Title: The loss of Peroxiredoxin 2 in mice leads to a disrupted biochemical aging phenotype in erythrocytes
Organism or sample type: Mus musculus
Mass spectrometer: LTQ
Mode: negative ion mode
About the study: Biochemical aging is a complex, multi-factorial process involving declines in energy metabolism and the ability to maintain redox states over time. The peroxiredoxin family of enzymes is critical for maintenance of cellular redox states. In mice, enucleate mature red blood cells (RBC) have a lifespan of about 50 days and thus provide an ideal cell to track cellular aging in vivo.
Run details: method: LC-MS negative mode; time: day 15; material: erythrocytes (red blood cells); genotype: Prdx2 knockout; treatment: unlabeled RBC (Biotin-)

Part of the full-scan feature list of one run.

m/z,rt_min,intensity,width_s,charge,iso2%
337.2,5.97,6.1e3,2,-,-
767.0,5.97,6.0e3,3,-,-
455.4,5.97,5.9e3,4,-,-
863.0,5.97,5.4e3,2,-,-
890.7,5.97,5.3e3,3,-,-
369.4,5.97,4.5e3,7,-,-
849.4,5.97,3.6e3,2,-,-
131.2,5.98,1.2e4,25,-,-
678.3,5.98,8.9e3,9,-,-
398.3,5.98,7.9e3,3,-,-
474.6,5.98,5.4e3,3,-,-
204.2,5.98,5.3e3,4,-,-
909.9,5.98,3.6e3,4,-,-
430.3,5.98,3.3e3,7,-,-
484.6,5.98,3.2e3,3,-,-
506.3,5.99,1.4e4,6,-,-
209.1,5.99,9.6e3,29,-,-
395.5,5.99,7.2e3,12,-,-
263.3,5.99,7.2e3,3,-,-
796.5,5.99,7.0e3,4,-,-
840.5,5.99,7.0e3,6,-,-
310.5,5.99,6.5e3,8,-,-
714.6,5.99,6.3e3,7,-,-
154.2,5.99,6.2e3,9,-,-
118.2,5.99,5.6e3,13,-,-
440.5,5.99,3.9e3,4,-,-
592.5,5.99,3.7e3,4,-,-
274.3,5.99,2.9e3,2,-,-
719.6,5.99,1.4e4,2,-,-
276.6,5.99,1.1e4,3,-,-
709.0,5.99,8.2e3,3,-,-
839.2,5.99,7.1e3,3,-,-
795.4,5.99,6.9e3,4,-,-
862.5,5.99,6.9e3,4,-,-
441.7,5.99,6.4e3,6,-,-
401.8,5.99,6.3e3,5,-,-
805.2,5.99,5.9e3,3,-,-
289.3,5.99,5.0e3,10,-,-
505.1,5.99,4.7e3,6,-,-
644.6,5.99,4.5e3,3,-,-
432.5,5.99,4.1e3,2,-,-
531.5,5.99,3.1e3,2,-,-
547.4,5.99,2.2e3,3,-,-
400.9,6.00,1.4e4,7,-,-
363.5,6.00,1.1e4,6,-,-
555.0,6.00,1.0e4,3,-,-
280.4,6.00,9.0e3,5,-,-
871.3,6.00,8.0e3,10,-,-
848.3,6.00,7.2e3,6,-,-
722.5,6.00,7.0e3,6,-,-
408.3,6.00,5.8e3,9,-,-
706.1,6.00,5.7e3,5,-,-
341.3,6.00,5.4e3,9,-,-
553.5,6.00,3.8e3,3,-,-
357.1,6.01,1.2e4,6,-,-
845.4,6.01,1.2e4,12,-,-
677.7,6.01,1.1e4,10,-,-
355.3,6.01,1.1e4,3,-,-
700.5,6.01,8.4e3,8,-,-
889.3,6.01,7.1e3,7,-,-
709.4,6.01,6.6e3,15,-,-
377.1,6.01,5.8e3,7,-,-
666.8,6.01,5.5e3,5,-,-
272.4,6.01,5.4e3,16,-,-
273.3,6.01,5.2e3,5,-,-
716.7,6.01,5.1e3,4,-,-
442.6,6.01,4.8e3,4,-,-
235.2,6.01,4.8e3,10,-,-
908.1,6.01,4.5e3,9,-,-
683.3,6.01,2.3e3,2,-,-
763.5,6.01,1.2e4,7,-,-
808.2,6.01,1.1e4,4,-,-
540.3,6.01,1.1e4,2,-,-
638.7,6.01,8.3e3,7,-,-
338.5,6.01,8.0e3,9,-,-
894.3,6.01,6.9e3,2,-,-
366.6,6.01,6.9e3,4,-,-
653.8,6.01,6.5e3,2,-,-
370.3,6.01,6.2e3,2,-,-
237.2,6.01,6.0e3,14,-,-
574.6,6.01,5.1e3,4,-,-
410.5,6.01,5.0e3,7,-,-
361.4,6.01,4.5e3,9,-,-
384.5,6.01,4.3e3,2,-,-
217.1,6.01,4.0e3,22,-,-
380.5,6.01,4.0e3,4,-,-
691.7,6.02,1.1e4,7,-,-
679.6,6.02,9.1e3,17,-,-
804.6,6.02,8.2e3,11,-,-
116.2,6.02,8.1e3,11,-,-
751.5,6.02,6.9e3,8,-,-
413.2,6.02,6.0e3,2,-,-
869.7,6.02,5.9e3,2,-,-
838.2,6.02,5.9e3,12,-,-
535.8,6.02,5.1e3,7,-,-
797.4,6.02,4.9e3,2,-,-
850.2,6.02,4.5e3,4,-,-
575.6,6.02,4.2e3,3,-,-
335.4,6.02,4.1e3,3,-,-
651.8,6.02,3.8e3,2,-,-
623.8,6.02,3.3e3,2,-,-
322.5,6.02,3.0e3,5,-,-
702.7,6.02,2.9e3,4,-,-
624.6,6.02,2.2e3,3,-,-
396.8,6.03,1.1e4,4,-,-
692.2,6.03,9.9e3,7,-,-
419.5,6.03,9.2e3,16,-,-
464.4,6.03,8.9e3,7,-,-
168.2,6.03,7.7e3,29,-,-
177.1,6.03,7.4e3,4,-,-
806.3,6.03,7.2e3,4,-,-
877.7,6.03,7.2e3,11,-,-
114.2,6.03,6.9e3,13,-,-
478.6,6.03,6.0e3,3,-,-
476.6,6.03,5.6e3,6,-,-
226.2,6.03,5.4e3,9,-,-
451.5,6.03,5.0e3,5,-,-
688.9,6.03,4.8e3,3,-,-
703.7,6.03,4.2e3,6,-,-
216.2,6.03,4.0e3,9,-,-
350.5,6.03,3.5e3,2,-,-
354.6,6.03,1.2e4,6,-,-
708.3,6.03,6.9e3,5,-,-
637.6,6.03,6.9e3,5,-,-
156.2,6.03,5.7e3,11,-,-
632.4,6.03,5.1e3,3,-,-
930.8,6.03,4.5e3,6,-,-
424.5,6.03,4.2e3,12,-,-
238.3,6.03,3.7e3,12,-,-
828.1,6.03,3.4e3,5,-,-
644.7,6.03,3.4e3,12,-,-
767.7,6.03,3.3e3,2,-,-
489.0,6.03,3.0e3,7,-,-
362.3,6.03,2.9e3,4,-,-
197.2,6.04,9.4e3,11,-,-
369.1,6.04,5.9e3,5,-,-
796.2,6.04,4.7e3,5,-,-
627.2,6.04,4.3e3,6,-,-
915.5,6.04,4.1e3,5,-,-
883.6,6.05,1.4e4,9,-,-
678.7,6.05,1.1e4,6,-,-
507.6,6.05,5.3e3,10,-,-
441.3,6.05,4.9e3,11,-,-
402.1,6.05,3.9e3,4,-,-
323.4,6.05,3.5e3,2,-,-
505.1,6.05,3.4e3,3,-,-
467.6,6.05,3.2e3,3,-,-
187.2,6.05,1.3e4,39,-,-
807.7,6.05,9.7e3,8,-,-
692.6,6.05,9.1e3,2,-,-
903.8,6.05,8.5e3,3,-,-
901.4,6.05,8.5e3,4,-,-
687.6,6.05,6.4e3,5,-,-
429.4,6.05,5.7e3,3,-,-
676.7,6.05,5.1e3,8,-,-
465.7,6.05,4.9e3,4,-,-
616.5,6.05,4.1e3,4,-,-
709.8,6.05,3.8e3,4,-,-
236.3,6.05,3.5e3,9,-,-
287.5,6.05,3.2e3,4,-,-
449.4,6.05,2.9e3,3,-,-
814.5,6.05,2.2e3,4,-,-
661.7,6.06,1.4e4,16,-,-
330.3,6.06,1.2e4,4,-,-
262.3,6.06,7.9e3,3,-,-
583.6,6.06,7.1e3,2,-,-
170.2,6.06,7.0e3,21,-,-
428.5,6.06,5.5e3,5,-,-
733.6,6.06,4.2e3,5,-,-
275.1,6.06,4.0e3,7,-,-
897.0,6.06,3.4e3,3,-,-
538.5,6.06,3.3e3,7,-,-
611.8,6.06,3.3e3,5,-,-
563.6,6.06,3.3e3,4,-,-
240.2,6.06,3.0e3,6,-,-
110.1,6.06,3.0e3,3,-,-
605.1,6.06,2.5e3,3,-,-
261.3,6.07,1.3e4,3,-,-
120.2,6.07,1.0e4,38,-,-
766.5,6.07,8.1e3,10,-,-
442.2,6.07,6.6e3,7,-,-
358.1,6.07,4.6e3,3,-,-
856.4,6.07,4.1e3,5,-,-
882.1,6.07,4.0e3,3,-,-
920.2,6.07,4.0e3,6,-,-
429.9,6.07,3.6e3,3,-,-
778.8,6.07,3.4e3,7,-,-
911.8,6.07,2.5e3,3,-,-
420.8,6.08,1.2e4,6,-,-
862.8,6.08,1.1e4,7,-,-
400.4,6.08,9.4e3,4,-,-
618.6,6.08,8.5e3,3,-,-
580.4,6.08,6.2e3,2,-,-
493.0,6.08,5.4e3,4,-,-
854.2,6.08,5.3e3,3,-,-
324.4,6.08,5.1e3,3,-,-
422.7,6.08,3.1e3,5,-,-
327.3,6.08,1.0e4,13,-,-
582.6,6.08,1.0e4,4,-,-
399.5,6.08,9.6e3,5,-,-
581.7,6.08,8.4e3,3,-,-
111.1,6.08,6.0e3,5,-,-
665.7,6.08,5.1e3,6,-,-
464.8,6.08,4.8e3,4,-,-
461.4,6.08,4.6e3,6,-,-
472.9,6.08,4.2e3,3,-,-
566.5,6.08,3.7e3,4,-,-
749.5,6.08,3.0e3,4,-,-
690.8,6.09,1.1e4,7,-,-
750.5,6.09,1.1e4,11,-,-
902.6,6.09,8.2e3,3,-,-
724.7,6.09,5.0e3,7,-,-
389.1,6.09,4.8e3,9,-,-
266.3,6.09,3.8e3,4,-,-
323.0,6.09,3.7e3,2,-,-
234.2,6.09,3.6e3,4,-,-
659.7,6.10,1.4e4,12,-,-
286.4,6.10,7.6e3,2,-,-
393.0,6.10,7.1e3,3,-,-
638.9,6.10,6.9e3,10,-,-
412.8,6.10,6.2e3,5,-,-
358.3,6.10,6.2e3,4,-,-
429.0,6.10,5.6e3,4,-,-
308.5,6.10,4.0e3,6,-,-
779.5,6.10,3.5e3,2,-,-
708.8,6.10,3.5e3,5,-,-
610.3,6.10,3.1e3,4,-,-
780.7,6.10,3.0e3,3,-,-
625.3,6.10,2.2e3,2,-,-
396.7,6.10,1.4e4,6,-,-
776.6,6.10,9.6e3,4,-,-
354.3,6.10,8.7e3,5,-,-
397.8,6.10,7.3e3,4,-,-
415.3,6.10,7.1e3,6,-,-
507.6,6.10,4.6e3,4,-,-
653.0,6.10,4.4e3,8,-,-
556.4,6.10,2.7e3,5,-,-
902.9,6.11,9.2e3,2,-,-
355.2,6.11,8.6e3,10,-,-
268.4,6.11,8.5e3,1,-,-
475.5,6.11,7.9e3,10,-,-
386.8,6.11,7.4e3,6,-,-
358.8,6.11,6.7e3,4,-,-
775.6,6.11,6.6e3,4,-,-
929.6,6.11,5.8e3,10,-,-
203.1,6.11,5.8e3,4,-,-
868.2,6.11,5.5e3,3,-,-
610.8,6.11,5.3e3,10,1,-
689.5,6.11,4.8e3,3,-,-
798.4,6.11,4.6e3,5,-,-
732.6,6.11,4.6e3,8,-,-
478.7,6.11,4.4e3,6,-,-
457.2,6.11,3.7e3,4,-,-
499.6,6.11,2.8e3,2,-,-
725.7,6.11,2.8e3,4,-,-
722.5,6.12,1.5e4,7,-,-
694.1,6.12,8.0e3,4,-,-
710.5,6.12,6.6e3,6,-,-
433.4,6.12,5.8e3,4,-,-
915.8,6.12,4.6e3,9,-,-
623.6,6.12,4.0e3,6,-,-
598.1,6.12,3.5e3,4,-,-
850.3,6.12,3.0e3,3,-,-
690.4,6.12,8.5e3,4,-,-
869.6,6.12,7.3e3,3,-,-
343.4,6.12,6.8e3,7,-,-
233.1,6.12,4.5e3,3,-,-
464.1,6.12,3.9e3,4,-,-
734.8,6.12,3.4e3,10,-,-
491.2,6.12,3.3e3,5,-,-
306.5,6.12,3.3e3,6,-,-
921.4,6.12,3.1e3,4,-,-
505.5,6.12,3.0e3,4,-,-
452.3,6.12,2.3e3,2,-,-
352.7,6.13,1.4e4,4,-,-
862.5,6.13,6.3e3,5,1,-
413.8,6.13,5.7e3,3,-,-
654.8,6.13,5.6e3,3,-,-
930.2,6.13,5.5e3,3,1,-
371.4,6.13,5.2e3,4,-,-
495.2,6.13,4.9e3,3,-,-
705.5,6.13,4.8e3,3,-,-
414.7,6.13,3.7e3,5,-,-
247.2,6.13,3.7e3,9,-,-
608.6,6.13,2.8e3,5,-,-
691.9,6.14,1.2e4,5,-,-
264.3,6.14,1.1e4,7,-,-
637.6,6.14,7.9e3,10,-,-
723.5,6.14,7.9e3,10,1,-
677.2,6.14,6.2e3,4,-,-
752.6,6.14,4.1e3,10,-,-
563.6,6.14,2.9e3,7,-,-
301.3,6.14,1.0e4,4,-,-
343.2,6.14,1.0e4,7,-,-
888.0,6.14,8.9e3,6,-,-
664.8,6.14,6.6e3,9,-,-
276.4,6.14,6.1e3,12,-,-
808.4,6.14,5.9e3,7,-,-
357.6,6.14,5.1e3,4,-,-
216.3,6.14,4.5e3,11,-,-
337.2,6.14,3.8e3,5,-,-
152.2,6.15,1.4e4,17,-,-
692.9,6.15,1.2e4,12,-,-
883.2,6.15,8.2e3,3,-,-
680.0,6.15,5.5e3,9,-,-
841.5,6.15,5.1e3,3,-,-
740.5,6.15,4.6e3,2,-,-
892.2,6.15,4.3e3,3,-,-
287.3,6.15,3.9e3,6,-,-
700.7,6.15,3.8e3,3,-,-
871.3,6.16,1.0e4,7,-,-
206.4,6.16,7.3e3,5,-,-
889.7,6.16,5.6e3,2,-,-
156.3,6.16,4.7e3,5,-,-
653.9,6.16,4.6e3,12,-,-
676.7,6.16,4.3e3,3,-,-
335.4,6.16,3.9e3,10,-,-
893.9,6.16,3.0e3,3,-,-
861.9,6.16,1.0e4,4,-,-
902.6,6.16,9.8e3,2,-,-
846.4,6.16,8.4e3,4,-,-
720.6,6.16,8.0e3,5,-,-
474.7,6.16,5.7e3,6,-,-
680.9,6.16,5.4e3,5,-,-
349.4,6.16,5.3e3,4,-,-
463.5,6.16,4.7e3,4,-,-
440.2,6.16,3.9e3,7,-,-
555.5,6.16,2.9e3,6,-,-
449.5,6.16,2.2e3,5,-,-
872.9,6.17,1.4e4,4,-,-
763.7,6.17,1.2e4,7,-,-
356.5,6.17,9.6e3,6,-,-
693.7,6.17,7.6e3,12,-,-
735.2,6.17,6.4e3,7,-,-
392.4,6.17,5.7e3,10,-,-
529.0,6.17,5.2e3,3,-,-
292.6,6.17,4.7e3,5,-,-
442.6,6.17,4.7e3,2,-,-
268.3,6.17,4.4e3,6,-,-
385.5,6.17,4.0e3,8,-,-
520.4,6.17,3.0e3,3,-,-
866.0,6.17,3.0e3,3,-,-
489.4,6.17,3.0e3,5,-,-
753.6,6.17,2.8e3,6,-,-
308.3,6.17,2.8e3,5,-,-
240.1,6.17,2.6e3,3,-,-
836.8,6.18,1.4e4,5,1,-
858.4,6.18,1.2e4,3,-,-
111.2,6.18,7.8e3,3,-,-
638.5,6.18,6.0e3,5,-,-
192.2,6.18,5.4e3,5,-,-
224.2,6.18,4.9e3,6,-,-
519.6,6.18,4.9e3,5,-,-
458.9,6.18,4.6e3,4,-,-
665.7,6.18,4.3e3,6,-,-
689.7,6.18,3.9e3,3,-,-
421.3,6.18,3.9e3,5,-,-
904.7,6.18,3.9e3,8,-,-
628.3,6.18,3.7e3,3,1,-
503.6,6.18,3.3e3,3,-,-
377.4,6.18,3.3e3,6,-,-
393.6,6.18,2.7e3,3,-,-
607.7,6.18,2.2e3,5,-,-
280.5,6.19,1.3e4,7,-,-
803.5,6.19,1.2e4,12,-,-
678.8,6.19,1.0e4,7,-,-
374.2,6.19,8.2e3,7,-,-
709.7,6.19,8.0e3,3,-,-
552.6,6.19,6.7e3,8,-,-
654.5,6.19,5.0e3,3,-,-
842.5,6.19,4.6e3,5,-,-
430.4,6.19,4.5e3,3,-,-
477.8,6.19,4.1e3,8,-,-
797.7,6.19,3.9e3,2,-,-
428.3,6.19,3.7e3,2,-,-
304.4,6.19,3.6e3,4,-,-
402.2,6.19,3.4e3,3,-,-
706.1,6.19,3.1e3,3,-,-
537.8,6.19,3.0e3,5,-,-
782.7,6.19,2.9e3,4,-,-
587.5,6.19,2.2e3,3,-,-
176.2,6.19,8.4e3,9,-,-
721.8,6.19,6.6e3,9,-,-
476.5,6.19,6.4e3,6,-,-
382.6,6.19,5.8e3,8,-,-
682.1,6.19,4.4e3,4,-,-
724.4,6.19,4.3e3,3,-,-
248.1,6.19,4.1e3,3,-,-
584.5,6.19,3.5e3,4,-,-
323.3,6.19,3.4e3,5,-,-
627.3,6.19,3.3e3,4,-,-
370.3,6.19,3.3e3,5,-,-
290.4,6.19,3.1e3,16,-,-
453.5,6.19,2.6e3,5,-,-
381.4,6.20,1.1e4,3,-,-
792.5,6.20,1.0e4,15,-,-
809.3,6.20,8.2e3,3,-,-
795.3,6.20,7.0e3,8,-,-
233.3,6.20,6.3e3,2,-,-
375.3,6.20,5.2e3,7,-,-
